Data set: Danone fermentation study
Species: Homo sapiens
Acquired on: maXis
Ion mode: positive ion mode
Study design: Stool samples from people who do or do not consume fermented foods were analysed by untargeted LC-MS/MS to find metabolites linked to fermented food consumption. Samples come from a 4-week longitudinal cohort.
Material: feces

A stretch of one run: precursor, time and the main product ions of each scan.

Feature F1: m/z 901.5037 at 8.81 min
MZ, Relative [%]
901.503, 100
816.064, 59
635.338, 32
815.555, 32
816.560, 28
814.553, 13
899.940, 12
897.594, 11
817.071, 9
899.612, 9
898.562, 9
817.593, 8
898.306, 8
101.070, 8

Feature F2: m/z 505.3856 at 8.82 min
MZ, Relative [%]
505.386, 100
503.283, 36
97.104, 3
123.087, 3
365.133, 3
223.120, 3
113.137, 3
503.154, 2
330.281, 2
489.168, 2
503.362, 2
291.220, 2
502.339, 2
81.068, 2

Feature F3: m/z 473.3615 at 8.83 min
MZ, Relative [%]
473.359, 100
471.331, 56
429.376, 35
191.105, 32
430.376, 17
412.359, 13
135.079, 10
411.365, 8
139.148, 7
429.327, 7
470.391, 7
431.387, 6
363.175, 6
145.103, 5

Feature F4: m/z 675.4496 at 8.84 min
MZ, Relative [%]
365.138, 100
675.448, 84
337.106, 42
673.477, 38
672.970, 25
366.139, 15
157.122, 13
652.464, 9
223.100, 9
235.162, 8
131.087, 6
672.507, 6
206.087, 6
417.229, 5

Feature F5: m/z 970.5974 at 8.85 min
MZ, Relative [%]
970.599, 100
968.624, 30
968.123, 18
967.616, 16
166.092, 8
967.702, 7
89.059, 6
189.087, 5
191.101, 5
311.302, 5
494.556, 5
87.041, 5
952.143, 5
966.654, 4

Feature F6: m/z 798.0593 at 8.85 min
MZ, Relative [%]
798.067, 100
87.044, 81
233.176, 73
795.574, 71
117.090, 68
175.133, 64
115.075, 61
794.571, 47
99.081, 43
796.550, 38
794.501, 37
337.109, 34
101.096, 32
778.530, 31

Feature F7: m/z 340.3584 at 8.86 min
MZ, Relative [%]
340.359, 100
338.107, 19
338.343, 5
163.075, 5
338.033, 1
337.098, 1
322.321, 1
304.297, 1
102.090, 1
261.256, 1
274.872, 1

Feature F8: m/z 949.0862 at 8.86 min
MZ, Relative [%]
949.087, 100
946.604, 26
946.112, 17
144.075, 6
149.097, 5
947.575, 5
947.113, 4
133.085, 3
947.028, 3
557.330, 3
87.043, 3
559.430, 3
947.502, 3
144.150, 2

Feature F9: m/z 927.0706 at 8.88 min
MZ, Relative [%]
927.073, 100
923.018, 34
924.091, 23
924.600, 21
925.090, 12
924.016, 7
925.003, 5
188.106, 4
793.927, 4
678.982, 4
923.544, 4
557.428, 3
134.088, 3
149.097, 3

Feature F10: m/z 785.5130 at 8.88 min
MZ, Relative [%]
785.517, 100
783.036, 42
783.540, 36
87.044, 21
762.510, 7
200.121, 6
445.238, 5
117.093, 4
763.000, 4
258.163, 4
782.522, 4
365.137, 4
229.143, 3
203.131, 3

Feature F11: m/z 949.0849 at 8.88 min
MZ, Relative [%]
949.086, 100
946.099, 25
946.607, 23
337.106, 19
945.686, 14
947.127, 13
557.423, 10
188.103, 8
946.692, 7
945.614, 6
133.085, 6
670.943, 6
945.540, 5
273.011, 5

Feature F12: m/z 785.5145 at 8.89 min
MZ, Relative [%]
785.515, 100
783.536, 31
783.037, 27
87.044, 20
762.514, 5
203.125, 4
763.526, 3
157.124, 3
99.079, 3
781.543, 3
763.024, 3
81.029, 3
229.144, 3
782.594, 2

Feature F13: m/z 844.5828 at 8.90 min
MZ, Relative [%]
844.582, 100
842.107, 24
842.606, 22
841.598, 4
117.090, 4
365.136, 4
841.246, 3
621.411, 3
215.146, 3
389.250, 2
233.171, 2
186.125, 2
795.547, 2
841.532, 2

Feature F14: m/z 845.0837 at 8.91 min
MZ, Relative [%]
845.085, 100
842.608, 20
842.103, 19
843.106, 12
117.090, 5
841.592, 5
563.381, 5
233.177, 4
175.134, 3
621.417, 3
505.336, 3
737.502, 3
302.209, 2
841.230, 2

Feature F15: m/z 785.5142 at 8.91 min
MZ, Relative [%]
785.518, 100
783.539, 36
783.038, 30
87.044, 15
762.515, 7
763.009, 6
81.030, 4
365.139, 4
200.124, 3
117.093, 3
763.523, 3
101.073, 2
229.144, 2
399.243, 2

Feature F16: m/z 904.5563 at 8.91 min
MZ, Relative [%]
904.557, 100
902.075, 20
902.579, 20
557.414, 7
901.680, 6
901.114, 4
900.614, 4
901.585, 4
144.079, 3
902.446, 3
771.896, 3
89.060, 3
902.700, 3
771.402, 3

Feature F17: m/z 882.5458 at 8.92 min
MZ, Relative [%]
882.545, 100
880.584, 26
880.063, 16
879.584, 6
144.077, 5
133.087, 4
557.420, 3
89.059, 3
249.114, 3
149.095, 3
880.932, 3
166.090, 3
101.070, 3
877.509, 2

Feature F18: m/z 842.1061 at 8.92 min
MZ, Relative [%]
838.517, 100
839.021, 91
839.529, 55
842.104, 42
840.025, 18
117.092, 12
621.419, 9
839.632, 8
840.525, 8
175.133, 7
273.189, 7
505.334, 7
447.294, 7
563.379, 6

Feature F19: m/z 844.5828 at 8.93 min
MZ, Relative [%]
844.583, 100
842.608, 22
842.103, 20
505.336, 3
447.294, 3
117.091, 3
841.612, 2
233.173, 2
795.547, 2
175.132, 2
621.416, 2
679.459, 2
244.167, 2
389.254, 2

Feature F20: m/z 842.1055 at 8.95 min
MZ, Relative [%]
839.020, 100
838.519, 99
839.521, 56
842.105, 47
840.023, 22
117.091, 14
447.292, 13
621.419, 11
563.377, 10
737.505, 10
840.525, 8
505.333, 8
679.460, 8
795.544, 6

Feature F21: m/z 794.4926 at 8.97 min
MZ, Relative [%]
794.492, 100
792.515, 23
792.012, 22
166.090, 3
144.079, 2
177.112, 2
557.420, 2
133.088, 2
791.563, 2
149.097, 2
249.117, 2
89.060, 2
293.142, 2
558.423, 2

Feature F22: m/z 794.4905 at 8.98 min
MZ, Relative [%]
794.491, 100
792.013, 22
792.515, 22
149.096, 5
513.396, 2
783.498, 2
784.012, 2
557.417, 2
249.109, 2
133.085, 2
790.547, 2
144.077, 2
166.089, 1
293.142, 1

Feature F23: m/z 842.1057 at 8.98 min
MZ, Relative [%]
842.104, 100
838.519, 33
839.020, 29
563.375, 26
621.420, 22
505.339, 22
839.521, 22
175.134, 20
447.291, 19
737.502, 19
389.257, 18
679.462, 18
117.091, 17
795.546, 15

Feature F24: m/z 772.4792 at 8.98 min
MZ, Relative [%]
772.478, 100
770.000, 26
770.506, 19
149.095, 4
133.085, 3
87.044, 2
557.418, 2
513.400, 2
144.078, 2
761.492, 2
221.142, 2
117.090, 2
293.137, 2
761.981, 2

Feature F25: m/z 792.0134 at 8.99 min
MZ, Relative [%]
792.016, 100
789.538, 29
790.044, 20
89.061, 18
133.087, 17
557.418, 14
149.097, 14
188.105, 13
293.136, 12
177.114, 12
783.999, 11
144.077, 11
783.504, 9
789.454, 9

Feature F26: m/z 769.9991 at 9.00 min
MZ, Relative [%]
770.002, 100
767.520, 25
149.097, 22
166.090, 21
89.059, 16
249.114, 15
557.425, 15
768.026, 14
513.395, 11
761.485, 11
144.078, 11
133.085, 11
191.108, 9
767.598, 9

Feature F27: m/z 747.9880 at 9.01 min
MZ, Relative [%]
747.988, 100
745.181, 32
149.095, 31
745.516, 22
744.846, 22
144.079, 20
166.093, 20
249.115, 17
177.114, 16
293.142, 16
745.851, 16
513.391, 15
557.414, 13
89.059, 12

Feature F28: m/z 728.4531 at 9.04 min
MZ, Relative [%]
728.452, 100
725.975, 26
726.476, 17
149.099, 5
725.492, 4
87.043, 4
117.091, 3
717.965, 3
717.466, 3
513.396, 3
175.133, 3
133.088, 2
514.408, 2
144.078, 2

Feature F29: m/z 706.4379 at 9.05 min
MZ, Relative [%]
706.438, 100
704.465, 24
703.960, 24
365.137, 21
366.140, 6
695.452, 4
149.096, 4
480.257, 3
144.079, 3
695.938, 3
513.390, 3
210.116, 2
703.506, 2
177.115, 2

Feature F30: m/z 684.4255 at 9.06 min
MZ, Relative [%]
684.426, 100
681.948, 13
682.447, 6
149.095, 5
673.426, 4
293.138, 4
367.144, 3
403.241, 3
513.396, 3
133.088, 3
557.418, 3
144.078, 3
673.933, 3
366.139, 2

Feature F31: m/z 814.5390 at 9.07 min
MZ, Relative [%]
814.537, 100
812.559, 39
812.061, 25
87.044, 16
791.525, 8
811.622, 5
792.042, 5
203.129, 4
792.535, 3
812.634, 3
81.030, 3
341.191, 3
319.210, 2
117.094, 2

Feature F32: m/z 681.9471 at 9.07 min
MZ, Relative [%]
365.137, 100
337.106, 51
366.139, 28
681.944, 13
338.111, 9
679.471, 9
367.144, 6
678.424, 5
133.088, 5
117.089, 5
149.100, 5
87.044, 4
673.440, 4
679.571, 4

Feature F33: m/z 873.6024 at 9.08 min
MZ, Relative [%]
873.604, 100
871.632, 29
871.124, 21
117.092, 5
99.079, 4
175.132, 4
389.259, 3
870.621, 3
869.655, 3
273.189, 3
496.332, 3
331.231, 2
563.370, 2
870.097, 2

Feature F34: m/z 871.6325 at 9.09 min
MZ, Relative [%]
871.623, 100
117.091, 44
621.421, 43
869.633, 27
505.331, 27
244.168, 24
795.541, 22
99.080, 19
679.450, 19
737.507, 18
115.078, 18
87.043, 18
255.158, 17
868.593, 17

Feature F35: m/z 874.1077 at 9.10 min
MZ, Relative [%]
874.105, 100
871.632, 30
871.128, 26
872.131, 16
872.594, 12
175.134, 4
117.092, 4
679.460, 3
447.291, 3
186.125, 3
870.622, 3
233.176, 3
870.117, 2
621.415, 2

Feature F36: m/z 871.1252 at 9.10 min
MZ, Relative [%]
871.125, 100
117.091, 40
186.125, 23
868.638, 21
679.459, 21
621.416, 20
447.292, 20
505.334, 20
869.153, 20
737.507, 16
795.546, 16
862.623, 16
175.135, 16
157.123, 15

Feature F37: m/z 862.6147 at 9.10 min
MZ, Relative [%]
117.091, 100
175.135, 56
302.212, 41
233.174, 40
244.169, 38
563.377, 37
215.146, 36
273.189, 32
186.126, 31
737.500, 25
115.075, 25
447.298, 24
99.080, 24
505.338, 23

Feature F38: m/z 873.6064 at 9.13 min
MZ, Relative [%]
873.604, 100
871.628, 24
871.127, 21
117.090, 3
563.380, 3
505.340, 3
621.424, 3
870.614, 2
795.540, 2
679.460, 2
737.506, 2
870.112, 2
175.133, 2
862.613, 2

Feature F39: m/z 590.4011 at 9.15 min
MZ, Relative [%]
587.549, 100
590.400, 93
588.553, 48
310.311, 9
215.147, 6
81.030, 6
588.468, 5
267.180, 4
99.083, 4
117.092, 4

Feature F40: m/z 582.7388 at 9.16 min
MZ, Relative [%]
117.090, 100
186.124, 72
267.176, 53
115.075, 50
505.334, 47
248.169, 41
447.293, 41
438.288, 40
579.538, 39
331.222, 38
580.551, 37
302.204, 34
409.266, 34
282.276, 34

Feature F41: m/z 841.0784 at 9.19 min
MZ, Relative [%]
841.078, 100
87.044, 67
821.058, 18
117.090, 15
839.089, 14
821.565, 14
820.558, 13
203.130, 12
261.172, 11
838.591, 10
81.029, 9
175.139, 8
88.049, 8
157.121, 8

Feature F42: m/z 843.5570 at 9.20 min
MZ, Relative [%]
843.559, 100
841.583, 56
841.081, 36
87.044, 20
820.564, 6
821.058, 6
841.229, 5
821.544, 5
203.128, 4
229.144, 3
258.160, 3
839.568, 3
200.125, 3
840.914, 3

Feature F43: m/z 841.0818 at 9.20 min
MZ, Relative [%]
841.082, 100
87.044, 89
820.550, 40
839.107, 22
203.125, 19
838.595, 19
337.105, 16
821.053, 16
837.554, 15
175.133, 14
261.174, 12
838.054, 10
821.558, 10
822.059, 10

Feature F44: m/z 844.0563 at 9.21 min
MZ, Relative [%]
844.060, 100
841.081, 46
841.581, 45
87.044, 23
842.089, 23
820.554, 7
821.051, 6
840.893, 4
840.591, 3
203.128, 3
337.103, 3
841.246, 3
287.186, 3
258.161, 3

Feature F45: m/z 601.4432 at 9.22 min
MZ, Relative [%]
601.441, 100
317.173, 99
318.175, 19
411.361, 15
319.188, 12
599.424, 10
315.155, 6
412.367, 5

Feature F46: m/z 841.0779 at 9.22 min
MZ, Relative [%]
841.080, 100
87.043, 82
821.053, 25
821.559, 24
820.548, 21
838.606, 21
839.108, 20
203.125, 18
839.577, 18
175.130, 16
837.582, 13
838.545, 12
287.184, 11
399.230, 11

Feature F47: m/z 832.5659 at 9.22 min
MZ, Relative [%]
87.044, 100
287.184, 28
117.092, 18
203.128, 18
417.252, 11
81.031, 10
261.165, 10
233.175, 9
200.120, 9
829.623, 9
229.143, 9
186.125, 9
829.537, 9
258.166, 8

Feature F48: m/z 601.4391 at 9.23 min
MZ, Relative [%]
601.444, 100
317.170, 90
319.188, 48
411.361, 23
318.180, 15
599.429, 15
317.122, 13
365.140, 10
412.361, 9
598.463, 7
599.501, 6
99.079, 6
205.191, 6
355.285, 6

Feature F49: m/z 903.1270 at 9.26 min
MZ, Relative [%]
903.126, 100
900.654, 25
900.153, 22
901.614, 21
901.151, 13
899.664, 9
175.130, 7
899.151, 6
587.549, 6
899.961, 6
115.076, 4
371.241, 4
99.082, 4
117.087, 4

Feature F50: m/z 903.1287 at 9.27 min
MZ, Relative [%]
903.129, 100
900.150, 23
900.643, 21
901.152, 12
899.641, 7
175.132, 6
186.129, 3
899.130, 3
233.176, 2
900.047, 2
389.245, 2
505.337, 2
117.091, 2
900.536, 2

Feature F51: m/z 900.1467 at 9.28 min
MZ, Relative [%]
900.145, 100
117.090, 49
897.667, 45
898.170, 32
898.631, 32
87.043, 26
175.135, 20
389.258, 19
621.424, 19
563.382, 19
371.240, 18
505.339, 17
564.376, 17
897.572, 17

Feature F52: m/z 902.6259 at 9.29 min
MZ, Relative [%]
902.627, 100
900.650, 28
900.146, 25
117.089, 6
899.626, 5
175.136, 5
899.674, 4
233.177, 3
899.151, 2
215.144, 2
737.501, 2
898.690, 2
621.415, 2
447.311, 2

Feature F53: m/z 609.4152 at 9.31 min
MZ, Relative [%]
609.414, 100
267.174, 14
185.116, 7
117.092, 7
186.125, 7
175.131, 6
380.244, 6
233.174, 5
606.464, 5
563.386, 5
287.192, 5
247.833, 4
157.099, 3
607.424, 3

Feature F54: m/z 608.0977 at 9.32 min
MZ, Relative [%]
81.032, 100
447.294, 95
605.440, 86
117.091, 85
389.250, 83
320.191, 71
371.239, 70
186.125, 69
99.079, 61
267.175, 55
605.369, 55
505.333, 55
604.417, 55
273.185, 50

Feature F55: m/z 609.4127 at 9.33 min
MZ, Relative [%]
609.414, 100
247.831, 8
117.092, 7
215.146, 7
81.031, 6
302.209, 5
186.125, 5
447.295, 5
273.188, 5
99.081, 4
305.870, 4
467.310, 4
248.169, 4
389.250, 3

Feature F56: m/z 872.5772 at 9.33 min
MZ, Relative [%]
872.579, 100
870.605, 31
870.103, 27
87.044, 25
850.075, 11
849.585, 8
203.129, 6
117.093, 6
99.081, 5
233.176, 5
850.580, 5
115.074, 5
389.252, 4
175.136, 4

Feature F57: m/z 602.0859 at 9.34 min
MZ, Relative [%]
117.090, 100
599.441, 88
186.124, 76
215.144, 70
233.175, 56
447.296, 53
319.189, 53
175.137, 49
313.199, 49
409.268, 49
505.336, 48
81.032, 46
409.774, 46
563.370, 45

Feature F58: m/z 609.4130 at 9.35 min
MZ, Relative [%]
609.415, 100
186.124, 7
273.188, 6
117.091, 6
81.031, 5
99.080, 5
247.831, 5
563.387, 4
215.146, 4
447.299, 3
175.132, 3
505.343, 3
244.166, 3
101.097, 3

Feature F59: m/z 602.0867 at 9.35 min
MZ, Relative [%]
117.091, 100
81.031, 82
175.133, 71
389.253, 60
447.290, 60
380.246, 53
599.421, 52
438.294, 46
505.338, 45
244.168, 41
409.268, 39
496.330, 39
186.125, 38
233.173, 36

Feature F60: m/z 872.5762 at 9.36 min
MZ, Relative [%]
872.580, 100
870.606, 34
870.099, 31
87.043, 22
849.576, 8
850.080, 6
175.134, 5
850.586, 5
117.089, 4
203.130, 4
821.053, 3
99.079, 3
868.632, 3
258.163, 3
